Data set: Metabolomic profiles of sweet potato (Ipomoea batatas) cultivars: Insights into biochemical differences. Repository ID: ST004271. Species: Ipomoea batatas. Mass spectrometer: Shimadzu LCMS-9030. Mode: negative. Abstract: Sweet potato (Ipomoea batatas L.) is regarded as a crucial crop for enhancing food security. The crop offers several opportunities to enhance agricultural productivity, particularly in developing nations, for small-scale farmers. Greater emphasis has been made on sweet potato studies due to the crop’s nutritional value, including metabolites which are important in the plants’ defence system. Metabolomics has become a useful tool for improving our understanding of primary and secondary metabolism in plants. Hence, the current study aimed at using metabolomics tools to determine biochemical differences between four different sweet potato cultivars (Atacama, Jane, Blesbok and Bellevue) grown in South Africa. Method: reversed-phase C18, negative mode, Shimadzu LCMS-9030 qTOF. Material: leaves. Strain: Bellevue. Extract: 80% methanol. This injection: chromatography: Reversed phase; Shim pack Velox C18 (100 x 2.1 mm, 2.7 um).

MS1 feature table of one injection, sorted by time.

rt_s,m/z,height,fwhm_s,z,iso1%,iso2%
496,557.2122,1.4e3,11,-,-,-
496,447.7599,1.1e3,3,-,-,-
496,421.4773,1.7e3,2,3,82,-
496,739.5136,1.5e3,26,-,-,-
496,447.8088,1.5e3,1,-,-,-
496,447.2036,1.4e3,1,-,-,-
496,421.5985,1.2e3,1,-,-,-
496,448.0793,1.1e3,2,-,-,-
496,423.4644,1.1e3,3,-,-,-
496,423.3507,1.2e3,2,-,-,-
497,738.5099,2.8e3,29,-,-,-
497,575.1714,1.0e3,12,-,-,-
497,421.3590,2.3e3,8,-,-,-
497,448.1306,9.2e2,3,-,-,-
498,659.4678,1.0e3,15,-,-,-
498,423.4725,2.5e3,1,-,-,-
498,423.5203,1.3e3,2,-,-,-
498,894.4990,1.6e3,8,-,-,-
498,421.6725,1.5e3,2,-,-,-
498,421.6225,1.4e3,2,-,-,-
498,422.3307,1.2e3,1,-,-,-
498,447.3506,1.1e3,2,-,-,-
498,423.5799,1.8e3,1,-,-,-
498,423.6850,1.3e3,2,-,-,-
498,421.7815,1.3e3,3,-,-,-
499,421.6874,1.2e3,2,-,-,-
499,447.4749,9.6e2,3,-,-,-
499,578.2574,9.2e2,5,-,-,-
499,448.3790,2.3e3,3,-,-,-
499,447.8022,1.1e3,3,-,-,-
499,447.5277,9.6e2,1,-,-,-
499,867.4797,3.2e3,7,-,-,-
499,423.1748,1.1e3,2,-,-,-
499,423.6266,2.7e3,1,-,-,-
499,423.8685,1.0e3,3,-,-,-
499,422.0373,9.7e2,2,-,-,-
500,893.4951,3.3e3,8,-,-,-
500,637.2685,1.5e3,6,-,-,-
500,421.7235,1.3e3,2,-,-,-
500,425.5924,1.2e3,10,-,-,-
500,425.0913,1.1e3,6,-,-,-
500,421.5002,9.3e2,4,3,72,-
500,868.4831,1.5e3,7,-,-,-
500,421.4329,1.3e3,4,-,-,-
500,422.1804,1.1e3,2,-,-,-
500,429.3020,1.7e3,7,-,-,-
500,422.0792,1.2e3,2,-,-,-
501,421.4455,1.4e3,2,-,-,-
501,423.4599,1.4e3,3,-,-,-
501,425.5197,9.7e2,5,-,-,-
501,424.8425,1.2e3,12,-,-,-
501,423.5407,2.5e3,3,2,78,-
501,425.5395,1.3e3,5,-,-,-
502,542.1520,1.8e3,7,1,40,-
502,425.6208,1.2e3,6,-,-,-
502,423.5611,1.0e3,2,-,-,-
502,425.9965,9.4e2,6,-,-,-
502,423.7375,3.3e3,9,-,-,-
502,424.0186,1.9e3,9,3,124,-
502,424.6515,1.9e3,12,-,-,-
502,424.9736,1.3e3,12,-,-,-
502,425.1700,1.0e3,10,-,-,-
502,424.6078,2.0e3,8,-,-,-
502,423.8994,2.0e3,9,-,-,-
502,424.8131,1.6e3,10,-,-,-
502,421.4593,1.1e3,1,-,-,-
502,424.8939,1.1e3,6,-,-,-
502,421.3669,3.5e3,3,-,-,-
502,423.6581,2.4e3,9,-,-,-
502,423.4899,2.1e3,8,-,-,-
502,423.7898,2.0e3,7,-,-,-
502,425.1146,1.1e3,10,-,-,-
502,425.0066,1.5e3,10,-,-,-
503,521.2299,3.3e3,21,-,-,-
503,424.4789,2.0e3,20,1,37,-
503,424.6776,1.9e3,12,-,-,-
503,256.2366,1.5e3,10,-,-,-
503,425.5658,9.5e2,11,3,59,-
503,424.5815,2.0e3,21,3,49,-
503,424.5300,1.7e3,12,3,66,-
503,564.1785,1.3e3,18,-,-,-
503,423.7622,2.4e3,10,-,-,-
503,424.7802,1.6e3,13,-,-,-
503,425.1410,1.2e3,12,-,-,-
503,695.4664,1.2e3,73,-,-,-
503,424.9440,9.9e2,11,-,-,-
503,425.6872,1.0e3,3,-,-,-
503,423.8792,2.5e3,5,3,76,-
503,693.4519,1.9e3,64,-,-,-
503,424.6271,1.9e3,11,-,-,-
503,423.9993,1.4e3,7,-,-,-
503,423.9301,9.9e2,5,-,-,-
504,423.8321,2.6e3,10,-,-,-
504,710.4865,3.4e3,115,-,-,-
504,424.7244,2.5e3,7,-,-,-
504,423.8080,2.2e3,9,-,-,-
504,849.5184,1.5e3,8,-,-,-
504,424.5543,2.1e3,12,-,-,-
505,423.5825,2.6e3,7,-,-,-
505,425.5117,1.0e3,6,-,-,-
505,423.1291,9.2e2,3,-,-,-
505,424.6997,2.0e3,10,-,-,-
505,423.8818,1.8e3,2,-,-,-
505,447.3607,1.1e3,4,-,-,-
505,522.2340,9.9e2,11,-,-,-
505,424.7512,1.9e3,12,-,-,-
505,424.5049,2.0e3,11,-,-,-
506,423.5509,3.2e3,5,-,-,-
506,423.9190,2.5e3,6,-,-,-
506,577.1867,1.8e3,23,-,-,-
506,423.9931,1.8e3,3,-,-,-
506,425.1996,1.2e3,10,-,-,-
506,706.4554,1.1e3,19,-,-,-
506,563.1710,1.2e3,22,-,-,-
506,549.1970,9.4e2,2,-,-,-
506,425.0689,1.5e3,10,-,-,-
506,371.3172,9.4e2,7,-,-,-
507,423.8725,2.4e3,3,-,-,-
507,705.4520,2.0e3,53,-,-,-
507,425.0388,1.5e3,9,-,-,-
507,423.6119,2.2e3,9,-,-,-
507,740.5703,2.4e3,10,-,-,-
507,424.1599,1.8e3,1,-,-,-
507,327.2909,1.9e3,6,1,30,-
507,424.1146,1.3e3,3,-,-,-
507,560.2319,1.2e3,19,-,-,-
507,421.3808,1.1e3,2,-,-,-
508,424.1940,1.8e3,14,-,-,-
508,425.6489,1.1e3,12,-,-,-
508,937.4844,1.1e3,19,-,-,-
508,423.9592,9.3e2,9,-,-,-
508,522.1669,9.3e2,1,-,-,-
508,423.4293,9.8e2,3,-,-,-
508,776.5470,3.6e3,18,1,56,-
508,424.1650,1.2e3,1,-,-,-
508,521.1807,9.3e2,4,-,-,-
508,423.6880,3.2e3,2,-,-,-
508,256.1771,1.2e3,2,-,-,-
508,493.2462,1.1e3,22,-,-,-
509,423.8832,9.5e2,1,-,-,-
509,778.5465,1.9e3,17,-,-,-
510,424.1326,1.2e3,5,-,-,-
510,423.7455,1.9e3,1,-,-,-
510,423.4821,2.2e3,3,-,-,-
510,651.4517,1.7e3,8,1,37,-
510,424.4290,1.1e3,7,-,-,-
511,423.7124,3.3e3,1,-,-,-
511,741.5739,1.4e3,13,-,-,-
511,583.3168,1.5e3,5,-,-,-
511,437.2680,1.8e3,9,-,-,-
512,423.7899,1.2e3,4,-,-,-
512,424.3498,1.6e3,5,-,-,-
512,985.6138,1.1e3,9,-,-,-
513,425.5112,9.3e2,2,-,-,-
514,423.6183,2.2e3,2,-,-,-
514,543.2116,1.6e3,21,-,-,-
514,423.4293,1.0e3,5,-,-,-
514,424.1425,1.4e3,1,-,-,-
514,559.2279,3.7e3,21,-,-,-
514,423.7147,1.3e3,3,-,-,-
514,423.1707,1.6e3,1,-,-,-
514,423.6325,1.3e3,1,-,-,-
514,470.1990,9.3e2,6,-,-,-
515,627.2149,1.6e3,16,-,-,-
515,425.6877,1.1e3,2,-,-,-
515,423.8835,9.5e2,7,-,-,-
516,383.1902,3.0e3,5,1,39,-
516,481.2113,2.4e3,22,-,-,-
516,650.4601,1.2e3,3,-,-,-
516,423.8526,1.9e3,6,-,-,-
516,423.7897,1.8e3,1,-,-,-
516,423.8983,1.9e3,1,-,-,-
516,412.1931,1.4e3,8,-,-,-
516,483.2097,1.0e3,9,-,-,-
516,402.1645,1.4e3,5,-,-,-
516,424.8430,1.1e3,9,-,-,-
516,424.1356,1.0e3,2,-,-,-
516,423.9172,1.4e3,4,-,-,-
516,508.2298,1.2e3,28,-,-,-
517,423.1761,9.0e2,2,-,-,-
517,424.0199,2.1e3,1,-,-,-
517,423.8075,1.6e3,2,-,-,-
517,424.1560,1.8e3,4,-,-,-
517,431.1958,1.2e3,5,-,-,-
517,423.9585,1.1e3,5,-,-,-
517,423.6856,2.0e3,5,-,-,-
518,423.7921,3.6e3,1,-,-,-
518,424.0303,1.2e3,4,-,-,-
518,449.4724,9.0e2,2,-,-,-
518,449.5069,1.4e3,1,-,-,-
519,423.5984,1.6e3,3,3,54,-
519,450.3850,1.5e3,3,-,-,-
519,423.1858,1.3e3,2,-,-,-
519,794.5198,1.2e3,44,-,-,-
519,550.1971,1.5e3,8,-,-,-
519,423.5345,1.4e3,3,-,-,-
519,424.1313,1.0e3,3,-,-,-
519,450.4142,1.7e3,3,-,-,-
519,450.6851,1.1e3,7,-,-,-
519,424.0778,9.7e2,1,-,-,-
